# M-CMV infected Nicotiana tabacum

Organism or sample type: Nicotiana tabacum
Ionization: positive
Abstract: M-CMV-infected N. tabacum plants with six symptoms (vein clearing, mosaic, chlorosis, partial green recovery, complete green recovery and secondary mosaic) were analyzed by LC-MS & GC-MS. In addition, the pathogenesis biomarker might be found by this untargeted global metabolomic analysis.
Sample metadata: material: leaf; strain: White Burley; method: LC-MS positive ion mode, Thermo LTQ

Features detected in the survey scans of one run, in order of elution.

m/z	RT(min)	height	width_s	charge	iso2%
900.4	5.83	2.5e4	3	-	-
548.6	5.83	1.8e4	4	-	-
509.7	5.83	1.4e4	2	-	-
547.6	5.83	1.4e4	5	-	-
965.9	5.83	1.3e4	2	1	-
496.6	5.83	1.2e4	4	-	-
504.3	5.84	3.9e4	2	-	-
861.7	5.84	2.6e4	11	-	-
830.7	5.84	2.3e4	5	-	-
452.4	5.84	2.3e4	1	-	-
969.8	5.84	2.2e4	3	1	-
200.1	5.84	1.2e4	5	-	-
955.7	5.84	1.2e4	3	-	-
694.7	5.84	1.1e4	5	-	-
783.8	5.84	3.0e4	4	-	-
764.9	5.84	1.8e4	4	-	-
769.7	5.84	1.3e4	9	-	-
408.3	5.85	5.7e4	2	1	-
891.5	5.85	2.1e4	5	-	-
729.8	5.85	1.9e4	2	-	-
864.4	5.85	1.8e4	7	-	-
742.2	5.85	1.7e4	7	-	-
550.3	5.85	1.3e4	4	-	-
971.8	5.85	1.2e4	3	-	-
793.4	5.85	1.2e4	2	-	-
244.2	5.86	3.5e4	3	-	-
862.7	5.86	2.7e4	3	-	-
360.3	5.86	2.6e4	4	-	-
611.5	5.86	1.5e4	5	-	-
873.7	5.86	1.2e4	6	-	-
469.6	5.86	1.1e4	4	-	-
782.8	5.87	4.3e4	4	-	-
429.6	5.87	3.3e4	3	-	-
938.8	5.87	2.5e4	9	-	-
697.6	5.87	1.8e4	4	-	-
490.4	5.87	1.5e4	3	-	-
709.7	5.87	1.3e4	9	-	-
996.1	5.87	1.2e4	5	-	-
844.6	5.87	1.1e4	5	-	-
993.8	5.87	1.1e4	8	-	-
810.7	5.87	1.1e4	10	-	-
782.6	5.87	5.2e4	5	-	-
827.9	5.87	3.3e4	2	-	-
929.1	5.87	2.2e4	6	-	-
866.1	5.87	2.0e4	14	-	-
774.8	5.87	1.5e4	3	-	-
495.6	5.87	1.3e4	7	-	-
913.8	5.88	6.0e4	7	-	-
518.5	5.88	5.2e4	2	1	-
621.5	5.88	4.1e4	2	1	-
785.8	5.88	3.6e4	3	-	-
770.5	5.88	3.0e4	4	-	-
322.5	5.88	2.3e4	2	-	-
523.6	5.88	2.2e4	4	-	-
947.1	5.88	1.5e4	4	-	-
858.1	5.88	1.3e4	4	-	-
323.5	5.88	1.1e4	8	-	-
938.0	5.89	2.3e4	4	-	-
122.8	5.89	1.9e4	9	-	-
670.4	5.89	1.2e4	4	-	-
804.9	5.90	4.1e4	9	-	-
911.7	5.90	3.5e4	7	-	-
159.0	5.90	3.4e4	14	-	-
362.3	5.90	3.3e4	3	1	-
642.0	5.90	2.0e4	1	-	-
833.9	5.90	1.7e4	8	-	-
921.9	5.90	1.6e4	13	1	-
643.7	5.90	1.4e4	12	-	-
928.3	5.90	1.4e4	6	-	-
794.0	5.90	1.3e4	4	-	-
539.6	5.90	1.3e4	3	-	-
644.8	5.90	1.2e4	4	-	-
300.3	5.90	1.2e4	5	-	-
885.0	5.90	2.8e4	6	-	-
431.6	5.90	2.3e4	2	-	-
646.4	5.90	1.6e4	6	-	-
974.4	5.90	1.3e4	8	-	-
780.6	5.90	1.1e4	5	-	-
863.2	5.91	2.4e4	7	-	-
884.4	5.91	1.7e4	7	-	-
430.8	5.91	1.7e4	5	-	-
957.5	5.91	1.6e4	5	-	-
856.2	5.91	1.6e4	9	-	-
544.5	5.91	1.4e4	2	-	-
730.5	5.91	1.4e4	13	-	-
432.5	5.91	1.2e4	2	-	-
661.7	5.91	1.2e4	7	-	-
803.9	5.92	6.4e4	6	-	-
90.9	5.92	3.5e4	14	-	-
892.9	5.92	1.9e4	4	-	-
598.7	5.92	1.5e4	5	-	-
956.9	5.92	1.5e4	3	-	-
733.8	5.92	1.2e4	5	-	-
674.7	5.93	4.6e4	2	1	-
653.7	5.93	3.4e4	3	1	28
806.0	5.93	3.2e4	6	-	-
549.5	5.93	1.3e4	3	-	-
287.3	5.93	1.2e4	3	-	-
581.5	5.93	1.1e4	3	-	-
674.0	5.93	3.8e4	6	-	-
567.9	5.93	2.8e4	3	-	-
966.5	5.93	1.2e4	5	-	-
638.4	5.94	2.8e4	2	-	-
667.7	5.94	2.1e4	2	-	-
610.2	5.94	1.6e4	6	-	-
994.8	5.94	1.3e4	8	-	-
976.8	5.95	2.3e4	3	-	-
923.9	5.95	1.4e4	3	-	-
646.8	5.95	1.4e4	5	-	-
835.5	5.95	1.3e4	6	-	-
166.3	5.95	1.2e4	3	-	-
768.1	5.95	1.2e4	3	1	-
766.1	5.95	1.1e4	3	1	-
200.1	5.95	1.1e4	4	-	-
806.7	5.96	4.4e4	3	1	-
685.8	5.96	4.2e4	3	-	-
658.8	5.96	2.2e4	6	-	-
645.6	5.96	2.0e4	2	-	-
882.6	5.96	1.9e4	3	-	-
455.7	5.96	1.5e4	2	-	-
873.7	5.96	1.4e4	3	-	-
807.0	5.96	4.3e4	3	1	-
784.8	5.96	3.5e4	3	-	-
902.8	5.96	3.4e4	15	-	-
967.9	5.96	3.0e4	5	1	-
879.1	5.96	2.8e4	5	-	-
878.2	5.96	2.7e4	2	-	-
924.8	5.96	2.6e4	3	-	-
925.9	5.96	2.6e4	2	1	-
898.9	5.96	2.3e4	6	-	-
953.8	5.96	2.2e4	3	-	-
955.2	5.96	2.2e4	2	-	-
819.9	5.96	1.7e4	7	-	-
965.3	5.96	1.6e4	3	-	-
918.8	5.96	1.2e4	2	-	-
723.6	5.96	1.1e4	3	-	-
956.3	5.97	4.4e4	4	1	-
903.9	5.97	4.0e4	21	-	-
381.5	5.97	3.7e4	2	-	-
306.5	5.97	3.2e4	2	-	-
686.8	5.97	3.2e4	3	-	-
938.3	5.97	2.7e4	5	-	-
946.3	5.97	2.5e4	2	1	-
623.6	5.97	2.3e4	4	-	-
972.8	5.97	1.9e4	5	-	-
952.5	5.97	1.5e4	3	-	-
983.8	5.97	1.1e4	3	-	-
637.5	5.98	2.7e4	11	-	-
954.6	5.98	2.3e4	3	-	-
863.8	5.98	1.8e4	4	-	-
707.2	5.98	1.7e4	3	-	-
122.2	5.98	1.4e4	12	-	-
715.9	5.98	1.3e4	3	-	-
669.6	5.98	1.1e4	9	-	-
774.5	5.98	1.1e4	4	-	-
961.9	5.98	5.8e4	3	1	-
688.5	5.98	4.6e4	4	-	-
557.7	5.98	1.6e4	2	-	-
193.1	5.98	1.3e4	2	-	-
865.3	5.99	3.1e4	5	1	-
982.7	5.99	1.3e4	3	-	-
413.5	6.00	6.5e4	2	1	9
636.6	6.00	5.2e4	12	-	-
513.7	6.00	1.5e4	3	-	-
981.3	6.00	1.5e4	5	-	-
310.5	6.00	2.0e4	2	-	-
592.6	6.00	1.1e4	4	-	-
86.3	6.01	2.1e4	3	-	-
368.7	6.01	1.5e4	3	-	-
287.1	6.01	1.2e4	2	-	-
640.5	6.01	1.1e4	6	-	-
393.4	6.02	3.3e4	2	1	-
693.7	6.02	2.9e4	2	1	-
689.6	6.02	2.8e4	2	1	-
371.4	6.02	2.4e4	2	-	-
923.6	6.02	1.3e4	3	-	-
549.4	6.02	1.2e4	2	-	-
644.5	6.02	1.2e4	3	-	-
753.9	6.02	1.2e4	3	-	-
591.6	6.03	2.9e4	4	-	-
883.2	6.03	2.0e4	3	-	-
517.1	6.03	1.7e4	3	-	-
785.6	6.03	1.7e4	6	-	-
731.6	6.03	1.2e4	2	-	-
809.5	6.03	1.1e4	7	-	-
912.2	6.03	6.4e4	3	-	-
735.9	6.03	2.5e4	3	-	-
397.4	6.03	2.2e4	3	-	-
832.5	6.03	1.8e4	2	1	-
869.2	6.03	1.1e4	7	-	-
745.6	6.03	1.1e4	3	-	-
449.3	6.04	4.7e4	2	1	-
861.9	6.04	3.7e4	6	-	-
920.0	6.04	2.9e4	6	-	-
734.7	6.04	2.0e4	3	-	-
666.1	6.04	1.7e4	2	-	-
787.8	6.04	1.6e4	6	1	-
564.9	6.04	1.4e4	3	-	-
518.3	6.04	1.3e4	5	-	-
769.8	6.05	4.0e4	6	-	-
919.0	6.05	3.0e4	2	-	-
703.7	6.05	2.9e4	3	-	-
659.3	6.05	2.5e4	3	-	-
609.3	6.05	1.5e4	3	-	-
324.3	6.05	1.3e4	3	-	-
287.1	6.05	1.2e4	3	-	-
789.8	6.05	1.1e4	2	-	-
197.2	6.05	1.1e4	3	-	-
658.8	6.05	3.4e4	6	-	-
892.5	6.05	2.0e4	5	-	-
607.6	6.05	1.8e4	3	-	-
271.4	6.05	1.4e4	4	-	-
461.9	6.05	1.4e4	6	-	-
192.3	6.05	1.2e4	3	-	-
896.9	6.05	1.1e4	6	-	-
650.0	6.06	6.2e4	7	-	-
602.5	6.06	4.7e4	3	1	-
903.9	6.06	4.4e4	5	-	-
956.7	6.06	3.4e4	3	1	-
973.1	6.06	1.8e4	4	1	-
632.7	6.06	1.5e4	6	-	-
782.5	6.06	1.4e4	3	-	-
647.8	6.06	1.4e4	3	-	-
656.3	6.06	1.4e4	5	-	-
925.8	6.06	1.4e4	5	-	-
563.6	6.06	1.3e4	3	-	-
640.8	6.06	1.2e4	4	-	-
194.2	6.06	1.1e4	3	-	-
744.6	6.06	1.1e4	5	-	-
881.9	6.07	4.6e4	5	-	-
932.8	6.07	4.5e4	5	-	-
908.9	6.07	3.3e4	4	-	-
704.5	6.07	3.1e4	5	-	-
303.5	6.07	3.0e4	8	-	-
863.6	6.07	2.9e4	3	-	-
877.9	6.07	2.8e4	5	-	-
998.0	6.07	2.2e4	2	-	-
201.1	6.07	2.1e4	3	-	-
900.2	6.07	1.9e4	3	-	-
842.9	6.07	1.9e4	5	1	-
977.8	6.07	1.8e4	4	-	-
872.7	6.07	1.8e4	3	-	-
821.8	6.07	1.7e4	7	1	-
950.8	6.07	1.5e4	3	-	-
728.8	6.07	1.4e4	6	-	-
919.4	6.07	1.4e4	5	-	-
949.7	6.07	1.4e4	4	-	-
994.1	6.07	1.4e4	2	1	-
654.4	6.07	1.2e4	3	-	-
401.6	6.07	1.2e4	8	-	-
463.4	6.07	1.1e4	4	-	-
906.7	6.08	5.9e4	3	-	-
851.8	6.08	4.6e4	3	1	-
850.7	6.08	4.2e4	4	-	-
860.5	6.08	3.6e4	4	1	-
367.5	6.08	3.5e4	4	-	-
336.4	6.08	1.8e4	2	-	-
719.8	6.08	1.6e4	5	-	-
834.6	6.08	1.6e4	6	-	-
661.8	6.08	1.6e4	3	-	-
822.6	6.08	1.5e4	4	-	-
638.6	6.08	1.4e4	2	-	-
427.5	6.08	1.3e4	11	-	-
206.1	6.08	1.2e4	4	-	-
784.6	6.08	1.2e4	2	-	-
847.3	6.08	1.1e4	3	-	-
935.9	6.08	4.5e4	5	1	-
902.1	6.08	3.6e4	5	-	-
910.7	6.08	3.6e4	3	-	-
830.8	6.08	3.1e4	4	1	-
849.9	6.08	3.0e4	3	-	-
873.8	6.08	1.9e4	4	-	-
884.4	6.08	1.7e4	3	-	-
975.7	6.08	1.7e4	4	1	-
900.8	6.08	1.6e4	4	-	-
647.0	6.08	1.6e4	4	-	-
835.7	6.08	1.6e4	4	-	-
989.8	6.08	1.6e4	3	-	-
730.5	6.08	1.6e4	3	-	-
778.9	6.08	1.5e4	5	-	-
689.9	6.08	1.5e4	3	-	-
823.8	6.08	1.5e4	13	-	-
657.4	6.08	1.3e4	5	-	-
660.6	6.08	1.1e4	4	-	-
685.0	6.08	1.1e4	4	-	-
999.8	6.08	1.1e4	3	-	-
687.8	6.09	5.2e4	3	-	-
904.8	6.09	4.8e4	4	-	-
853.9	6.09	4.4e4	5	1	-
930.9	6.09	4.2e4	3	1	-
818.8	6.09	3.8e4	2	-	-
686.7	6.09	3.7e4	4	-	-
916.6	6.09	3.3e4	6	-	-
929.7	6.09	3.2e4	4	-	-
951.8	6.09	3.1e4	3	1	-
862.7	6.09	2.5e4	5	-	-
981.0	6.09	2.3e4	5	-	-
874.9	6.09	2.2e4	3	-	-
864.6	6.09	2.1e4	12	-	-
954.9	6.09	2.1e4	7	-	-
859.7	6.09	2.1e4	9	-	-
965.1	6.09	2.0e4	2	-	-
986.2	6.09	1.7e4	4	-	-
971.8	6.09	1.6e4	8	-	-
978.7	6.09	1.3e4	6	-	-
209.1	6.09	1.3e4	3	-	-
765.8	6.09	1.2e4	2	-	-
870.9	6.09	1.2e4	1	-	-
886.7	6.10	6.3e4	12	-	-
721.9	6.10	3.2e4	6	1	-
967.9	6.10	2.6e4	3	-	-
634.7	6.10	2.5e4	4	-	-
896.0	6.10	2.5e4	4	-	-
537.6	6.10	2.5e4	3	1	-
532.3	6.10	2.3e4	3	-	-
923.9	6.10	2.3e4	4	1	-
963.0	6.10	1.8e4	3	-	-
679.9	6.10	1.8e4	5	-	-
970.4	6.10	1.6e4	5	-	-
897.9	6.10	1.6e4	8	1	-
286.8	6.10	1.5e4	2	-	-
533.5	6.10	1.4e4	2	-	-
505.5	6.10	1.3e4	3	-	-
617.7	6.10	1.2e4	6	-	-
504.2	6.10	1.2e4	5	-	-
996.2	6.10	1.2e4	4	1	-
781.4	6.11	2.1e4	2	-	-
606.5	6.11	1.2e4	3	-	-
985.1	6.11	1.1e4	8	-	-
408.7	6.11	4.2e4	3	-	-
265.1	6.11	3.4e4	2	-	-
433.5	6.11	2.2e4	2	1	-
689.3	6.11	1.9e4	3	-	-
874.3	6.11	1.3e4	3	-	-
524.7	6.11	1.2e4	3	-	-
185.1	6.12	3.8e4	4	-	-
620.7	6.12	2.4e4	3	-	-
863.9	6.12	2.4e4	2	-	-
153.2	6.12	2.4e4	2	-	-
627.9	6.12	1.9e4	8	-	-
779.8	6.12	1.6e4	6	1	-
528.4	6.12	1.5e4	3	-	-
459.5	6.12	1.3e4	3	-	-
822.9	6.12	1.3e4	4	-	-
625.7	6.12	1.3e4	3	-	-
620.0	6.12	1.3e4	3	-	-
828.2	6.12	4.8e4	3	-	-
800.7	6.12	2.8e4	1	-	-
871.6	6.12	2.5e4	9	-	-
297.3	6.12	2.0e4	3	-	-
426.5	6.12	1.6e4	4	-	-
440.4	6.12	1.4e4	5	1	-
945.4	6.12	1.2e4	3	-	-
949.3	6.12	1.1e4	4	-	-
907.7	6.13	4.5e4	2	-	-
736.8	6.13	2.5e4	2	-	-
695.6	6.13	2.1e4	5	1	-
986.3	6.13	1.3e4	2	-	-
312.4	6.13	1.1e4	2	-	-
859.4	6.13	1.1e4	5	-	-
712.1	6.14	1.6e4	3	-	-
694.7	6.14	1.5e4	7	-	-
684.1	6.14	1.3e4	4	-	-
680.3	6.14	1.3e4	7	-	-
778.8	6.14	1.3e4	2	-	-
795.9	6.15	3.8e4	6	-	-
670.5	6.15	2.4e4	3	-	-
614.9	6.15	1.9e4	3	1	-
979.8	6.15	1.9e4	4	-	-
988.9	6.15	1.5e4	6	-	-
628.5	6.15	4.6e4	8	1	20
981.2	6.15	4.4e4	5	-	-
665.6	6.15	3.3e4	9	-	-
663.1	6.15	3.2e4	3	-	-
902.5	6.15	3.1e4	3	-	-
982.8	6.15	2.7e4	3	-	-
956.8	6.15	2.6e4	9	-	-
920.0	6.15	2.3e4	9	-	-
786.7	6.15	1.4e4	4	-	-
792.8	6.15	1.3e4	5	-	-
632.6	6.15	1.3e4	4	-	-
998.6	6.15	1.2e4	2	-	-
905.9	6.16	6.2e4	8	-	-
959.9	6.16	4.6e4	2	-	-
568.6	6.16	2.8e4	4	1	-
707.0	6.16	2.6e4	4	-	-
957.7	6.16	2.5e4	3	1	-
928.0	6.16	2.3e4	4	-	-
686.7	6.16	1.8e4	4	-	-
836.6	6.16	1.7e4	7	-	-
551.7	6.16	1.7e4	3	-	-
765.9	6.16	1.6e4	4	-	-
866.1	6.16	1.5e4	5	1	-
661.4	6.16	1.1e4	5	-	-
239.3	6.16	1.1e4	7	-	-
908.4	6.17	4.3e4	2	1	-
546.3	6.17	2.8e4	2	-	-
721.8	6.17	2.7e4	10	-	-
955.8	6.17	2.5e4	5	-	-
876.8	6.17	2.1e4	10	-	-
